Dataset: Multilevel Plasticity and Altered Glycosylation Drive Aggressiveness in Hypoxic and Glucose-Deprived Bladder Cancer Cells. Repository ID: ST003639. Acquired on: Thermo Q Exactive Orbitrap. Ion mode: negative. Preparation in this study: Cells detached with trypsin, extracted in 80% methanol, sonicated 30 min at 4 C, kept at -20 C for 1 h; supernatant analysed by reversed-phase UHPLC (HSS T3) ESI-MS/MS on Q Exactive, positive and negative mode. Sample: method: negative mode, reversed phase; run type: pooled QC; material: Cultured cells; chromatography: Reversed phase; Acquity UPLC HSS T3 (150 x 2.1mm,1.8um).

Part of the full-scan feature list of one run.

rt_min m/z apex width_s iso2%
2.15 326.9047 5.6e4 9 -
2.17 174.9446 1.6e5 13 -
2.17 214.8651 9.4e4 8 -
2.19 178.9918 3.3e5 18 -
2.19 174.9696 2.3e5 22 -
2.19 214.8987 1.5e5 22 -
2.19 150.9922 1.4e5 26 -
2.19 146.9483 1.2e5 22 -
2.19 305.9104 8.2e4 46 -
2.19 201.0770 7.8e4 28 -
2.19 215.0927 7.6e4 30 -
2.19 224.9284 7.6e4 13 -
2.19 449.8489 6.0e4 26 -
2.22 178.9709 1.3e5 15 -
2.24 80.9738 7.6e4 8 -
2.26 189.8432 7.5e4 8 -
2.26 134.8744 7.4e4 8 -
2.26 120.8980 7.1e4 26 -
2.26 218.9315 5.8e4 9 -
2.28 174.9422 2.3e5 21 -
2.28 214.8620 1.6e5 21 -
2.28 150.9718 1.5e5 29 -
2.28 190.9133 1.4e5 21 -
2.28 146.9279 1.3e5 21 -
2.28 187.8465 1.2e5 25 -
2.28 174.9626 1.1e5 360 -
2.28 228.9412 8.9e4 12 -
2.28 168.8750 8.6e4 11 -
2.28 224.8906 8.0e4 24 -
2.28 241.8790 7.4e4 8 -
2.28 177.9662 6.6e4 24 -
2.28 192.9495 6.4e4 12 -
2.30 241.9216 6.4e4 8 -
2.33 103.0391 1.7e5 14 -
2.33 288.8113 1.1e5 64 -
2.33 362.8756 7.2e4 14 -
2.33 216.8851 6.6e4 13 -
2.33 190.9193 6.4e4 25 -
2.33 320.9342 5.9e4 11 -
2.35 289.0728 3.2e5 5 -
2.35 178.9886 1.4e5 8 -
2.35 268.9194 1.3e5 207 -
2.35 174.9665 1.1e5 11 -
2.35 162.9824 9.2e4 113 -
2.37 145.0864 2.5e5 12 -
2.37 290.8047 7.0e4 38 -
2.37 272.9598 6.9e4 13 -
2.37 358.9737 6.8e4 22 -
2.37 294.9781 6.5e4 11 -
2.39 258.9526 7.9e4 64 -
2.39 274.8914 6.7e4 11 -
2.41 243.0337 1.5e5 9 -
2.41 157.0501 1.0e5 18 -
2.41 171.0198 6.5e4 17 -
2.44 239.0602 2.5e5 16 -
2.44 203.0926 1.3e5 7 -
2.44 165.0404 9.7e4 30 -
2.44 238.8587 6.0e4 16 -
2.44 306.7736 5.8e4 7 -
2.46 265.8781 2.9e5 379 -
2.46 352.8711 1.2e5 216 -
2.46 165.0553 9.3e4 13 -
2.46 308.8865 7.5e4 12 -
2.46 315.8054 6.5e4 11 -
2.46 270.9295 6.2e4 12 -
2.46 134.9138 5.7e4 25 -
2.48 310.7933 8.4e4 20 -
2.48 257.9549 7.3e4 16 -
2.48 316.8704 6.8e4 13 -
2.48 184.9629 5.6e4 10 -
2.52 186.1134 2.7e5 8 -
2.52 224.9510 8.9e4 93 -
2.52 313.8308 6.4e4 9 -
2.52 113.9880 6.1e4 7 -
2.54 84.9896 1.6e5 24 -
2.54 321.8993 9.1e4 5 -
2.54 384.8484 8.2e4 55 -
2.54 121.9059 7.2e4 18 -
2.54 387.8426 6.2e4 22 -
2.54 156.8949 5.9e4 21 -
2.57 340.9211 7.8e4 18 -
2.57 182.9668 7.5e4 83 -
2.57 75.0076 7.4e4 21 -
2.57 326.8532 7.3e4 31 -
2.61 339.0045 3.2e5 7 -
2.61 343.0262 2.7e5 7 -
2.61 315.0313 2.5e5 5 -
2.61 139.9774 8.6e4 46 -
2.61 518.8336 7.2e4 18 -
2.63 185.0818 2.5e5 10 -
2.63 213.9641 8.8e4 12 -
2.63 140.0711 7.4e4 10 -
2.63 438.8578 7.3e4 37 -
2.63 418.8960 6.7e4 21 -
2.63 120.8980 5.8e4 8 -
2.65 306.7736 7.5e4 8 -
2.65 171.0197 6.9e4 26 -
2.68 253.0759 3.0e5 8 -
2.68 115.0756 1.0e5 376 -
2.68 205.1083 9.9e4 9 -
2.68 230.9965 8.4e4 8 -
2.68 309.8682 8.4e4 34 -
2.68 338.9193 8.0e4 45 -
2.68 202.0091 7.2e4 13 -
2.70 273.0077 2.7e5 5 -
2.70 178.9693 1.5e5 58 -
2.70 261.0566 9.8e4 5 -
2.70 190.9353 9.5e4 75 -
2.70 214.8694 9.2e4 42 -
2.70 328.8367 7.7e4 22 -
2.70 187.8512 7.1e4 17 -
2.70 238.8588 7.0e4 16 -
2.72 167.0380 1.1e5 13 -
2.72 80.9737 8.8e4 21 -
2.72 174.8289 7.1e4 14 -
2.74 199.0975 1.3e5 12 -
2.74 111.0079 8.2e4 5 -
2.74 146.0242 6.6e4 14 -
2.74 295.9167 6.5e4 21 -
2.76 259.0282 2.5e5 5 -
2.76 217.1083 1.0e5 8 -
2.76 358.9735 8.4e4 16 -
2.76 187.0134 7.7e4 10 -
2.76 332.8629 6.8e4 30 -
2.79 178.9891 2.1e5 20 -
2.79 135.0444 1.7e5 37 -
2.79 179.0346 1.7e5 13 -
2.79 178.9707 1.3e5 55 -
2.79 174.9496 9.6e4 14 -
2.79 310.7932 7.5e4 9 -
2.79 138.8594 6.7e4 13 -
2.79 360.8414 6.0e4 13 -
2.81 211.0977 2.6e5 10 -
2.81 174.9702 1.7e5 18 -
2.81 288.8071 6.5e4 12 -
2.83 245.9509 2.0e5 220 -
2.83 175.0973 8.3e4 5 -
2.83 320.9341 7.0e4 14 -
2.85 229.9594 2.7e5 224 -
2.85 168.0299 1.6e5 14 -
2.85 362.8759 8.6e4 25 -
2.85 240.9238 7.6e4 21 -
2.85 134.8744 7.6e4 29 -
2.85 336.8938 7.4e4 29 -
2.85 179.0416 6.0e4 13 -
2.87 127.0757 2.5e5 9 -
2.87 178.9855 1.3e5 30 -
2.87 270.9919 1.1e5 5 -
2.87 229.9643 1.1e5 113 -
2.87 149.0238 9.5e4 22 -
2.87 176.9690 8.3e4 10 -
2.87 324.7918 7.8e4 97 -
2.87 137.9094 7.8e4 80 -
2.87 249.9111 6.9e4 31 -
2.89 248.9131 9.2e4 193 -
2.89 255.0195 8.4e4 5 -
2.89 226.8623 8.2e4 42 -
2.89 309.8681 7.6e4 14 -
2.89 299.8937 7.0e4 10 -
2.89 270.9130 6.6e4 35 -
2.92 178.9907 3.2e5 26 -
2.92 174.9679 2.7e5 21 -
2.92 214.8975 1.7e5 21 -
2.92 190.9429 1.6e5 30 -
2.92 146.9481 1.5e5 30 -
2.92 150.9926 1.3e5 29 -
2.92 228.9794 9.0e4 26 -
2.92 163.0397 7.5e4 31 -
2.92 191.9235 6.8e4 20 -
2.94 187.8762 1.3e5 24 -
2.94 224.9277 9.3e4 22 -
2.94 257.9543 9.2e4 9 -
2.94 305.9184 8.2e4 47 -
2.94 214.8695 8.1e4 12 -
2.94 187.8522 7.2e4 37 -
2.96 360.8414 8.2e4 17 -
2.96 316.8708 6.8e4 10 -
2.98 145.0864 3.2e5 10 -
2.98 321.8992 1.0e5 13 -
2.98 407.7928 8.6e4 38 -
2.98 161.9329 8.3e4 132 -
2.98 328.8368 7.8e4 9 -
2.98 322.9177 6.8e4 18 -
2.98 246.9270 6.5e4 12 -
3.00 174.9421 2.8e5 21 -
3.00 178.9928 2.6e5 12 -
3.00 174.9706 2.0e5 12 -
3.00 214.8615 2.0e5 28 -
3.00 297.8389 1.9e5 317 -
3.00 187.8460 1.6e5 30 -
3.00 190.9129 1.5e5 31 -
3.00 150.9716 1.5e5 34 -
3.00 146.9276 1.4e5 30 -
3.00 214.8913 1.4e5 59 -
3.00 241.8793 1.1e5 17 -
3.00 189.8650 1.0e5 113 -
3.00 212.9582 9.4e4 181 -
3.00 538.7487 8.6e4 165 -
3.00 267.8753 8.2e4 120 -
3.00 378.8465 8.0e4 14 -
3.00 257.8200 6.3e4 12 -
3.03 178.9235 1.1e5 246 -
3.03 175.0973 1.0e5 7 -
3.03 356.8930 1.0e5 210 -
3.03 103.0391 9.6e4 20 -
3.03 189.8431 9.3e4 30 -
3.03 146.9442 8.9e4 368 -
3.03 315.8055 7.6e4 21 -
3.03 367.8472 7.5e4 46 -
3.03 197.8736 7.5e4 8 -
3.03 177.9662 7.3e4 24 -
3.03 189.8742 7.1e4 9 -
3.03 272.9598 7.1e4 14 -
3.03 287.0459 6.9e4 9 -
3.03 376.8523 6.8e4 14 -
3.03 149.9125 6.4e4 12 -
3.05 214.8993 1.8e5 10 -
3.05 174.9478 1.3e5 55 -
3.05 307.9379 7.4e4 14 -
3.05 302.9797 6.7e4 20 -
3.07 518.8335 8.0e4 39 -
3.09 143.9009 2.9e5 319 -
3.09 189.1131 1.5e5 10 -
3.09 242.9167 1.3e5 237 -
3.09 303.0182 1.3e5 12 -
3.09 296.8405 9.9e4 221 -
3.09 123.0080 8.6e4 31 -
3.09 305.9104 7.6e4 37 -
3.11 290.8623 1.0e5 202 -
3.11 333.7926 7.1e4 18 -
3.11 179.0345 6.6e4 9 -
3.13 201.8479 8.7e4 133 -
3.13 198.9076 7.1e4 8 -
3.13 310.7934 6.8e4 13 -
3.16 287.0234 3.1e5 5 -
3.16 271.0510 2.3e5 5 -
3.16 125.0964 1.3e5 5 -
3.16 275.0727 1.3e5 5 -
3.16 138.8594 8.4e4 13 -
3.16 418.8960 7.4e4 26 -
3.18 281.0108 2.3e5 9 -
3.18 226.9813 1.0e5 147 -
3.18 242.8764 1.0e5 229 -
3.18 311.8710 9.9e4 73 -
3.18 193.9107 9.9e4 33 -
3.18 216.8852 9.3e4 93 -
3.18 522.7744 8.1e4 42 -
3.18 268.8747 7.8e4 60 -
3.18 129.9906 7.5e4 14 -
3.18 288.8112 7.0e4 13 -
3.18 332.8629 6.2e4 10 -
3.20 253.0760 1.5e5 8 -
3.20 308.8867 8.4e4 42 -
3.20 213.8757 6.1e4 14 -
3.20 299.8938 6.0e4 7 -
3.20 119.9381 6.0e4 16 -
3.22 193.0504 8.7e4 13 -
3.22 119.9462 7.8e4 8 -
3.22 75.0076 7.2e4 30 -
3.22 121.9059 6.9e4 9 -
3.22 336.8940 6.1e4 20 -
3.22 313.8312 6.0e4 16 -
3.22 187.0135 5.9e4 13 -
3.24 210.9622 3.1e5 201 -
3.24 183.1024 1.5e5 17 -
3.24 185.1182 7.6e4 29 -
3.26 221.8428 8.6e4 10 -
3.26 192.9496 8.6e4 31 -
3.26 412.8390 8.2e4 75 -
3.26 159.9816 7.9e4 26 -
3.26 174.8289 6.9e4 17 -
3.26 316.8707 6.7e4 12 -
3.29 256.8389 1.1e5 286 -
3.31 397.8569 1.2e5 207 -
3.31 187.9417 1.1e5 384 -
3.31 175.9512 8.8e4 135 -
3.31 337.8926 8.4e4 51 -
3.31 360.8413 8.3e4 9 -
3.33 214.1451 2.2e5 5 -
3.33 269.9368 2.1e5 150 -
3.33 155.1073 2.0e5 8 -
3.33 283.8760 1.1e5 59 -
3.33 306.7736 8.3e4 46 -
3.33 469.7986 7.1e4 16 -
3.33 371.8703 6.4e4 22 -
3.35 262.8594 2.7e5 303 -
3.35 199.0975 1.0e5 30 -
3.35 222.8637 7.9e4 13 -
3.35 190.9194 6.8e4 17 -
3.35 362.8760 6.7e4 13 -
3.37 227.0929 1.7e5 8 -
3.37 250.9880 1.1e5 8 -
3.37 266.9607 1.0e5 10 -
3.37 214.8642 9.6e4 8 -
3.37 318.9080 7.6e4 20 -
3.37 340.9211 6.8e4 12 -
3.39 181.0538 1.3e5 7 -
3.39 155.0708 1.2e5 33 -
3.39 307.9379 8.3e4 13 -
3.39 165.9394 7.5e4 20 -
3.39 358.9737 7.3e4 38 -
3.42 245.0124 2.5e5 9 -
3.42 275.0460 2.1e5 8 -
3.42 222.8506 6.7e4 25 -
3.44 353.8498 1.5e5 281 -
3.44 214.8694 9.0e4 18 -
3.46 238.9575 1.7e5 219 -
3.46 328.8860 1.3e5 211 -
3.46 112.9892 9.7e4 17 -
3.46 246.9270 8.8e4 10 -
3.46 165.0404 8.1e4 27 -
3.48 242.9085 1.4e5 308 -
3.48 384.8480 1.1e5 35 -
3.48 316.8705 8.6e4 22 -
3.50 280.9988 1.4e5 7 -
3.50 176.9690 8.9e4 27 -
3.50 156.8950 8.8e4 22 -
3.53 178.9847 1.0e5 23 -
3.55 189.8706 8.6e4 17 -
3.55 313.8217 7.9e4 29 -
3.57 190.9131 1.1e5 14 -
3.57 146.9277 1.1e5 8 -
3.57 152.8945 8.5e4 31 -
3.57 270.9129 7.5e4 10 -
3.57 241.8785 7.0e4 5 -
3.59 79.9562 1.3e5 320 -
3.59 272.9598 1.2e5 107 -
3.59 214.8910 1.0e5 14 -
3.59 123.0079 9.4e4 76 -
3.59 226.8623 8.3e4 17 -
3.59 268.8746 8.1e4 12 -
3.59 249.9113 8.0e4 10 -
3.59 169.9070 6.1e4 14 -
3.61 227.9740 2.9e5 14 -
3.61 298.9587 2.7e5 13 -
3.61 218.9651 2.7e5 14 -
3.61 173.1180 2.7e5 8 -
3.61 282.9144 2.0e5 10 -
3.61 312.9477 1.6e5 10 -
3.61 328.9199 1.3e5 9 -
3.61 128.9588 9.4e4 527 -
3.61 220.9624 8.8e4 7 -
3.61 202.0090 6.6e4 14 -
3.61 206.9177 6.2e4 12 -
3.63 348.9410 1.7e5 10 -
3.63 163.0396 1.3e5 12 -
3.63 219.0665 1.1e5 7 -
3.63 438.8232 1.1e5 288 -
3.63 210.9837 1.1e5 12 -
3.63 362.8759 7.5e4 55 -
3.63 80.9738 7.5e4 31 -
3.66 174.9677 2.2e5 10 -
3.66 178.9900 2.0e5 10 -
3.66 214.8966 1.6e5 13 -
3.66 190.9429 1.2e5 22 -
3.66 253.0759 1.1e5 5 -
3.66 277.9157 9.8e4 126 -
3.66 418.8959 9.2e4 22 -
3.66 360.8413 7.0e4 10 -
3.68 193.0505 3.1e5 7 -
3.68 244.9859 2.4e5 14 -
3.68 370.8393 1.8e5 230 -
3.68 294.8800 8.3e4 13 -
3.68 326.8533 7.2e4 10 -
3.68 283.8759 7.0e4 16 -
3.70 187.8743 1.2e5 10 -
3.72 178.9633 2.6e5 10 -
3.72 259.0282 2.1e5 7 -
3.72 214.8615 1.8e5 12 -
3.72 289.0615 1.6e5 5 -
3.72 407.7926 7.2e4 14 -
3.74 191.9323 3.0e5 337 -
3.74 185.0817 2.7e5 9 -
3.74 267.8988 2.6e5 228 -
3.74 317.0338 1.5e5 16 -
3.74 187.8474 1.4e5 12 -
3.74 320.9029 1.1e5 342 -
3.74 112.9920 1.1e5 10 -
3.74 168.8752 1.0e5 143 -
3.74 189.8440 9.4e4 9 -
3.74 219.8457 7.3e4 12 -
3.76 174.9435 2.5e5 14 -
3.76 190.9144 1.4e5 13 -
3.76 146.9286 1.4e5 16 -
3.76 178.9852 1.1e5 38 -
3.76 301.0616 1.1e5 12 -
3.76 150.9723 1.1e5 12 -
3.76 241.8795 1.0e5 9 -
3.76 180.9888 9.6e4 10 -
3.76 224.8911 9.3e4 9 -
3.76 197.8749 8.0e4 5 -
3.79 178.9656 2.3e5 16 -
3.79 278.9435 1.9e5 208 -
3.79 214.8644 1.7e5 16 -
3.79 290.8042 6.8e4 18 -
3.79 228.9422 6.7e4 8 -
3.81 321.8992 7.9e4 10 -
3.81 322.9176 6.8e4 14 -
3.83 196.9842 1.2e5 17 -
3.83 368.8444 1.2e5 213 -
